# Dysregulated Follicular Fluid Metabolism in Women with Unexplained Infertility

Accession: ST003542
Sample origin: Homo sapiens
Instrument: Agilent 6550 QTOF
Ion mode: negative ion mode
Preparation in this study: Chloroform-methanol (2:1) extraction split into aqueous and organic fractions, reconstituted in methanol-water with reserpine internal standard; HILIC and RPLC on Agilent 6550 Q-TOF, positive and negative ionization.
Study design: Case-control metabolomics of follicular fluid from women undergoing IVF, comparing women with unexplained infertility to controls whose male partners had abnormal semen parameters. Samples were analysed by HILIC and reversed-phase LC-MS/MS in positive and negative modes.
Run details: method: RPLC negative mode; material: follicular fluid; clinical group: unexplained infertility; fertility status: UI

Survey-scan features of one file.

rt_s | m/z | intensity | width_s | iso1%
272 | 260.9255 | 3.1e2 | 10 | -
273 | 354.9965 | 8.0e2 | 23 | -
273 | 201.8281 | 7.8e2 | 17 | -
273 | 269.1348 | 7.3e2 | 40 | -
273 | 422.9947 | 7.2e2 | 24 | -
273 | 226.9897 | 7.0e2 | 49 | -
273 | 155.9070 | 5.0e2 | 20 | -
273 | 229.1390 | 4.9e2 | 16 | -
273 | 194.0770 | 3.9e2 | 16 | -
273 | 476.9997 | 3.8e2 | 9 | -
273 | 281.0568 | 3.0e2 | 11 | -
275 | 176.0225 | 2.5e3 | 25 | -
275 | 230.9842 | 1.2e3 | 27 | -
275 | 356.9909 | 8.2e2 | 43 | -
275 | 171.0151 | 6.1e2 | 22 | -
275 | 246.9224 | 5.6e2 | 16 | -
275 | 302.9209 | 3.5e2 | 16 | -
279 | 360.9943 | 8.7e2 | 18 | -
279 | 138.9144 | 7.6e2 | 13 | -
279 | 396.9889 | 7.4e2 | 11 | -
279 | 382.9843 | 7.3e2 | 30 | -
279 | 258.9958 | 7.2e2 | 10 | -
279 | 330.9930 | 6.9e2 | 16 | -
279 | 342.9849 | 6.7e2 | 23 | -
279 | 168.9852 | 6.4e2 | 13 | -
279 | 346.9934 | 6.4e2 | 11 | -
279 | 279.0033 | 6.3e2 | 13 | -
279 | 434.9947 | 5.3e2 | 19 | -
279 | 253.0050 | 5.2e2 | 14 | -
279 | 120.9337 | 4.4e2 | 43 | -
279 | 181.8928 | 2.9e2 | 24 | -
281 | 283.0335 | 1.2e3 | 14 | -
281 | 390.9889 | 9.7e2 | 19 | -
281 | 240.9877 | 8.5e2 | 30 | -
281 | 372.1059 | 5.3e2 | 13 | -
281 | 220.0092 | 4.8e2 | 13 | -
281 | 466.9920 | 4.6e2 | 13 | -
281 | 130.9627 | 3.8e2 | 17 | -
282 | 161.8395 | 2.2e3 | 226 | -
282 | 240.9836 | 9.4e2 | 16 | -
